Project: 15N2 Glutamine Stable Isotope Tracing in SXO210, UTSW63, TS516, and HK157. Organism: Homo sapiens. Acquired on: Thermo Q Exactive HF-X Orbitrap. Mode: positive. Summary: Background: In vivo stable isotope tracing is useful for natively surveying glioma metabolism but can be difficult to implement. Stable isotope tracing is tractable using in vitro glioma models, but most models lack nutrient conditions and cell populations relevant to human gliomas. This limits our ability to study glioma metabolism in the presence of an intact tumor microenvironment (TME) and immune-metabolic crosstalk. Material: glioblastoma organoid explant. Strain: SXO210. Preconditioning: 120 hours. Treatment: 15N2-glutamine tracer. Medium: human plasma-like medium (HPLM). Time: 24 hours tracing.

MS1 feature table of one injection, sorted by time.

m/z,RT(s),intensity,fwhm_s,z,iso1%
296.102,281,4.4e4,8,-,-
239.138,281,4.0e4,13,-,-
144.101,281,3.9e4,7,-,-
229.118,281,3.5e4,17,-,-
232.153,282,5.4e5,10,1,18
139.050,282,2.1e5,7,-,-
212.089,282,7.1e4,5,-,-
660.486,282,5.3e4,16,-,-
231.133,282,5.2e4,7,-,-
214.098,282,4.7e4,27,-,-
142.122,283,1.2e6,10,1,7
235.120,283,3.9e5,22,2,30
136.048,283,2.5e5,7,-,-
125.096,283,2.0e5,12,-,-
152.107,283,1.3e5,10,-,-
152.022,283,9.2e4,12,-,-
291.154,283,9.1e4,10,-,-
394.351,283,8.5e4,14,-,-
784.582,283,5.6e4,7,-,-
256.299,283,5.2e4,14,-,-
334.336,283,3.9e4,14,-,-
77.791,283,3.2e4,8,-,-
124.112,284,4.9e5,9,-,-
301.185,284,3.2e5,9,1,16
226.083,284,3.0e5,12,-,-
115.063,284,2.4e5,12,-,-
153.090,284,1.9e5,10,-,-
118.089,284,7.8e4,7,-,-
93.070,284,7.0e4,7,-,-
290.231,284,5.3e4,12,-,-
104.070,285,7.7e5,9,-,-
227.124,285,4.0e5,8,-,-
107.085,285,2.6e5,10,-,-
135.080,285,1.2e5,8,-,-
118.065,285,9.0e4,10,-,-
511.322,285,5.5e4,9,-,-
194.119,285,5.1e4,7,-,-
97.101,285,4.6e4,9,-,-
122.096,285,4.2e4,19,-,-
115.086,287,4.2e5,10,-,-
100.075,287,2.2e5,17,-,-
311.159,287,1.6e5,19,-,-
325.153,287,1.3e5,8,-,-
212.100,287,1.3e5,23,-,-
212.164,287,8.6e4,14,-,-
126.074,287,6.8e4,16,-,-
112.050,287,6.2e4,16,-,-
234.133,287,5.3e4,10,-,-
212.037,287,4.9e4,56,-,-
753.561,287,4.5e4,8,-,-
188.091,288,5.3e5,8,-,-
145.133,288,3.2e5,10,-,-
292.226,288,8.0e4,15,-,-
162.075,288,6.9e4,12,-,-
194.084,288,6.6e4,15,-,-
70.065,288,6.0e4,26,-,-
150.115,288,5.8e4,14,-,-
212.038,288,5.3e4,29,-,-
98.060,288,5.3e4,13,-,-
812.540,288,4.7e4,8,-,-
203.138,288,3.6e4,9,-,-
389.229,288,3.5e4,12,-,-
104.070,289,8.3e5,6,-,-
93.045,289,7.5e5,8,-,-
469.232,289,4.7e5,22,1,28
250.145,289,2.7e5,7,-,-
210.073,289,1.0e5,8,-,-
246.180,289,9.9e4,23,-,-
117.066,289,9.2e4,17,-,-
110.060,289,7.5e4,8,-,-
184.205,289,6.4e4,27,-,-
300.470,289,6.3e4,6,-,-
142.086,289,4.8e4,17,-,-
237.195,289,4.7e4,20,-,-
228.122,289,4.7e4,12,-,-
762.589,289,4.5e4,7,-,-
139.988,289,4.4e4,16,-,-
126.055,289,3.5e4,14,-,-
125.071,290,9.4e5,27,-,-
152.047,290,2.1e5,28,-,-
210.133,290,1.7e5,15,-,-
231.022,290,9.0e4,55,-,-
105.066,290,7.4e4,7,-,-
390.283,290,7.3e4,8,-,-
156.954,290,5.5e4,6,-,-
300.201,290,3.5e4,16,-,-
625.316,291,1.6e5,8,1,51
641.290,291,1.3e5,7,1,47
212.101,291,1.2e5,19,-,-
139.080,291,7.8e4,8,-,-
134.071,291,5.8e4,16,-,-
326.279,291,5.6e4,21,-,-
179.063,291,4.9e4,16,-,-
246.133,291,4.7e4,6,-,-
284.221,291,4.4e4,6,-,-
204.086,291,3.8e4,7,-,-
224.908,291,3.7e4,12,-,-
322.908,291,3.7e4,16,-,-
136.994,292,8.2e4,6,-,-
387.063,292,7.1e4,9,-,-
231.133,292,3.3e4,9,-,-
186.123,293,6.4e5,81,-,-
620.361,293,1.9e5,13,1,31
154.044,293,8.1e4,41,-,-
212.102,293,4.2e4,12,-,-
663.449,293,3.4e4,9,-,-
212.098,295,1.2e5,17,-,-
208.934,295,3.3e4,12,-,-
156.138,296,5.3e4,12,-,-
175.090,296,3.7e4,13,-,-
278.210,297,1.1e5,9,-,-
138.055,297,6.5e4,21,-,-
376.268,297,5.5e4,12,-,-
419.275,297,5.0e4,7,-,-
102.066,298,6.7e5,9,-,-
121.072,298,4.2e5,10,-,-
113.034,298,4.4e4,5,-,-
261.129,298,3.6e4,7,-,-
115.094,298,3.4e4,8,-,-
250.050,299,8.5e5,22,1,6
276.179,299,3.8e5,9,-,-
305.013,299,4.8e4,6,-,-
326.995,299,3.7e4,5,-,-
112.895,300,5.8e4,34,-,-
217.104,300,4.8e4,9,-,-
156.042,300,4.7e4,8,-,-
289.039,300,4.5e4,9,-,-
275.109,300,4.1e4,9,-,-
126.127,300,3.8e4,6,-,-
178.950,300,3.5e4,7,-,-
146.117,302,1.0e6,6,-,-
157.169,302,1.1e5,23,-,-
192.138,302,8.1e4,6,-,-
140.143,302,8.0e4,21,-,-
118.089,302,6.3e4,5,-,-
104.107,303,3.7e5,6,-,-
228.231,303,6.9e4,26,-,-
382.315,303,5.1e4,8,-,-
558.419,303,4.3e4,6,-,-
198.185,303,3.2e4,12,-,-
161.128,304,1.9e5,20,-,-
178.123,304,1.3e5,8,-,-
146.027,304,1.1e5,7,-,-
528.408,304,7.3e4,19,-,-
195.098,304,6.7e4,12,-,-
445.163,304,6.4e4,24,-,-
212.089,305,8.2e4,15,-,-
130.169,305,6.8e4,13,-,-
194.080,305,5.4e4,5,-,-
120.101,305,5.4e4,10,-,-
252.048,305,4.5e4,17,-,-
212.957,306,1.3e5,8,-,-
130.187,306,1.3e5,14,-,-
166.086,306,1.0e5,13,-,-
234.939,306,8.9e4,9,-,-
170.096,306,7.6e4,17,-,-
130.164,306,7.2e4,10,-,-
482.403,306,7.0e4,14,-,-
130.171,306,7.0e4,8,-,-
137.016,307,6.2e5,6,-,-
181.009,307,6.0e5,8,-,-
196.983,307,5.7e5,8,-,-
200.054,307,5.2e5,8,-,-
117.138,307,4.9e5,10,-,-
72.081,307,2.9e5,13,-,-
225.211,307,2.4e5,14,-,-
137.057,307,2.2e5,10,-,-
110.035,307,1.5e5,10,-,-
160.024,307,1.5e5,8,-,-
178.071,307,1.4e5,7,-,-
264.195,307,1.3e5,12,-,-
72.081,307,1.3e5,7,-,-
119.035,307,1.1e5,8,-,-
131.156,307,1.0e5,7,-,-
154.044,307,8.3e4,19,-,-
175.998,307,7.9e4,10,-,-
249.122,307,7.9e4,14,-,-
113.090,307,7.0e4,29,-,-
388.126,307,5.8e4,15,-,-
179.063,307,4.9e4,10,-,-
290.268,307,4.8e4,36,-,-
80.328,307,4.4e4,8,-,-
231.083,309,9.5e5,8,1,7
138.042,309,5.5e5,10,-,-
311.039,309,4.6e5,8,-,-
117.102,309,3.5e5,9,-,-
162.075,309,1.9e5,9,-,-
247.057,309,1.8e5,8,-,-
87.044,309,1.5e5,10,-,-
218.965,309,1.4e5,12,-,-
606.346,309,1.3e5,6,-,-
147.112,309,1.1e5,13,-,-
208.132,309,9.7e4,10,-,-
300.468,309,9.2e4,14,-,-
198.112,309,8.1e4,10,-,-
137.469,309,7.9e4,9,-,-
136.087,309,7.8e4,16,-,-
157.133,309,6.0e4,38,-,-
136.624,309,5.8e4,9,-,-
77.803,309,5.6e4,10,-,-
168.113,309,5.4e4,21,-,-
213.112,309,5.1e4,19,-,-
153.064,309,4.0e4,26,-,-
225.212,310,2.8e5,13,-,-
151.115,310,1.7e5,38,-,-
202.991,310,1.7e5,7,-,-
403.178,310,1.0e5,15,-,-
159.065,310,9.7e4,12,-,-
174.958,310,9.4e4,9,-,-
159.031,310,8.9e4,7,-,-
124.039,310,7.5e4,19,-,-
300.471,310,7.2e4,6,-,-
206.066,310,7.0e4,38,-,-
240.108,310,6.7e4,12,-,-
452.319,310,5.6e4,9,-,-
213.107,310,5.3e4,15,-,-
209.101,311,6.3e5,8,-,-
362.252,311,2.0e5,10,-,-
226.128,311,1.8e5,9,-,-
130.131,311,1.6e5,15,-,-
414.319,311,9.7e4,14,-,-
465.144,311,6.9e4,19,-,-
307.149,311,6.2e4,12,-,-
214.983,311,4.8e4,29,-,-
158.117,311,4.1e4,36,-,-
162.112,312,1.5e5,10,-,-
385.151,312,1.4e5,58,1,29
474.304,312,5.8e4,12,-,-
98.060,312,5.0e4,14,-,-
237.196,312,4.2e4,10,-,-
245.113,312,4.2e4,19,-,-
137.076,313,2.8e5,8,-,-
241.154,313,1.2e5,10,-,-
229.154,313,6.5e4,9,-,-
115.094,313,5.1e4,7,-,-
127.050,313,4.7e4,19,-,-
126.055,313,4.2e4,19,-,-
125.107,314,2.0e5,36,-,-
219.133,314,7.4e4,13,-,-
273.070,314,6.2e4,12,-,-
226.190,314,5.8e4,6,-,-
789.617,314,4.5e4,13,-,-
164.128,314,3.4e4,10,-,-
178.986,314,3.4e4,14,-,-
265.138,315,1.9e5,9,-,-
377.227,315,8.8e4,33,-,-
318.226,315,6.5e4,20,-,-
244.117,315,6.1e4,10,-,-
139.987,315,4.3e4,27,-,-
300.201,315,4.1e4,27,-,-
102.034,315,3.6e4,8,-,-
252.170,315,3.5e4,7,-,-
244.190,317,2.0e5,20,1,19
250.179,317,1.6e5,10,-,-
239.148,317,8.1e4,22,-,-
248.169,317,7.6e4,14,-,-
310.200,317,7.5e4,22,-,-
244.932,317,5.6e4,17,-,-
734.566,317,4.1e4,19,-,-
212.099,318,1.1e5,19,-,-
200.164,318,4.3e4,23,-,-
790.557,318,3.8e4,14,-,-
122.081,319,7.5e5,8,-,-
194.102,319,1.2e5,9,-,-
196.180,319,8.8e4,16,-,-
423.204,319,8.1e4,9,-,-
208.990,319,5.0e4,12,-,-
234.133,319,5.0e4,12,-,-
212.164,319,5.0e4,17,-,-
396.331,319,4.7e4,20,-,-
297.159,319,4.4e4,13,-,-
98.071,319,3.6e4,7,-,-
120.102,320,9.2e5,3,-,-
131.081,320,8.0e4,14,-,-
227.123,320,5.9e4,12,-,-
365.206,320,5.4e4,23,-,-
214.179,320,4.7e4,9,-,-
98.060,320,4.1e4,9,-,-
212.032,320,3.8e4,27,-,-
84.057,320,3.5e4,7,-,-
164.091,321,4.7e5,16,-,-
222.148,321,2.2e5,9,-,-
212.089,321,8.7e4,8,-,-
182.190,321,7.3e4,33,-,-
235.912,321,6.8e4,23,-,-
146.925,321,4.7e4,14,-,-
225.042,321,4.5e4,23,-,-
391.283,321,3.9e4,28,-,-
235.079,322,6.6e4,43,-,-
433.329,322,4.0e4,14,-,-
504.314,322,3.6e4,9,-,-
518.898,322,3.5e4,19,-,-
196.117,322,3.3e4,7,-,-
212.097,324,1.5e5,9,-,-
322.909,324,6.4e4,12,-,-
336.192,324,5.1e4,20,-,-
634.449,324,3.5e4,15,-,-
153.090,324,3.2e4,8,-,-
156.101,325,4.5e5,8,1,10
196.094,325,2.8e5,9,-,-
139.075,325,1.1e5,7,-,-
212.068,325,7.1e4,10,-,-
138.055,325,6.9e4,14,-,-
208.117,325,4.0e4,10,-,-
178.122,326,7.0e5,23,1,8
144.101,326,4.3e5,7,-,-
300.276,326,3.6e5,39,-,-
348.236,326,3.5e5,8,1,21
174.112,326,2.9e5,7,-,-
236.163,326,1.5e5,7,-,-
209.041,326,1.1e5,30,-,-
152.070,326,9.9e4,12,-,-
128.070,326,7.5e4,13,-,-
110.096,326,5.8e4,7,-,-
360.361,326,3.4e4,8,-,-
272.149,326,3.2e4,9,-,-
164.091,327,1.1e6,8,1,4
144.982,327,9.9e5,31,-,-
146.081,327,4.4e5,7,-,-
128.107,327,2.2e5,9,-,-
111.080,327,5.2e4,5,-,-
302.195,327,4.4e4,10,-,-
190.107,327,3.6e4,9,-,-
389.228,327,3.1e4,13,-,-
114.091,328,8.0e5,177,-,-
233.914,328,6.2e4,27,-,-
786.597,328,4.4e4,20,-,-
139.097,328,4.1e4,16,-,-
198.185,328,3.1e4,19,-,-
482.403,329,4.8e4,14,-,-
112.895,329,4.7e4,21,-,-
400.242,329,3.2e4,9,-,-
166.085,331,2.2e5,3,-,-
212.100,331,1.3e5,22,-,-
120.105,331,7.5e4,7,-,-
176.875,331,4.4e4,14,-,-
304.210,332,2.8e5,12,1,18
262.200,332,1.6e5,37,-,-
212.101,332,1.2e5,10,-,-
141.065,332,5.9e4,17,-,-
304.898,332,5.5e4,13,-,-
174.148,332,3.8e4,6,-,-
313.112,332,3.3e4,19,-,-
127.072,333,1.0e6,8,-,-
134.081,333,8.0e5,8,-,-
112.050,333,6.3e5,8,-,-
199.156,333,3.8e5,31,-,-
129.065,333,3.6e5,7,-,-
76.076,333,1.7e5,8,-,-
225.210,333,1.1e5,9,-,-
109.101,333,6.9e4,13,-,-
326.279,333,6.7e4,16,-,-
231.133,333,6.6e4,13,-,-
72.044,333,6.5e4,14,-,-
397.304,333,6.3e4,14,-,-
212.152,333,5.0e4,43,-,-
214.099,333,4.7e4,9,-,-
206.066,333,4.1e4,24,-,-
515.986,333,3.8e4,8,-,-
229.199,333,3.7e4,23,-,-
122.081,334,7.5e5,24,-,-
203.183,334,4.7e4,13,-,-
154.005,334,3.6e4,9,-,-
165.086,335,1.1e5,10,-,-
212.088,335,6.0e4,6,-,-
216.195,335,5.1e4,6,-,-
145.133,335,4.8e4,6,-,-
382.315,335,3.2e4,9,-,-
87.044,336,2.1e5,13,-,-
107.049,336,6.7e4,9,-,-
320.872,336,4.4e4,26,-,-
208.117,336,4.1e4,9,-,-
153.063,336,4.0e4,10,-,-
234.076,338,8.6e5,139,-,-
144.927,338,7.5e5,30,-,-
103.054,338,3.0e5,9,-,-
163.053,338,1.3e5,8,-,-
88.021,338,1.1e5,17,-,-
80.948,338,9.0e4,17,-,-
257.149,338,4.9e4,27,-,-
244.932,338,4.5e4,9,-,-
292.035,338,4.0e4,10,-,-
246.996,338,3.9e4,21,-,-
386.152,338,3.3e4,10,-,-
102.127,339,2.2e5,9,-,-
142.159,339,1.3e5,12,-,-
160.096,339,7.8e4,8,-,-
313.175,339,4.6e4,28,-,-
71.060,339,4.6e4,28,-,-
198.159,340,5.3e5,7,-,-
106.086,340,5.2e5,10,-,-
109.076,340,1.2e5,8,-,-
216.206,340,9.3e4,13,-,-
210.049,340,9.3e4,8,-,-
262.164,340,9.0e4,12,-,-
136.112,340,8.9e4,5,-,-
134.027,340,8.2e4,7,-,-
129.102,340,7.7e4,6,-,-
250.891,340,6.1e4,9,-,-
212.038,340,4.9e4,8,-,-
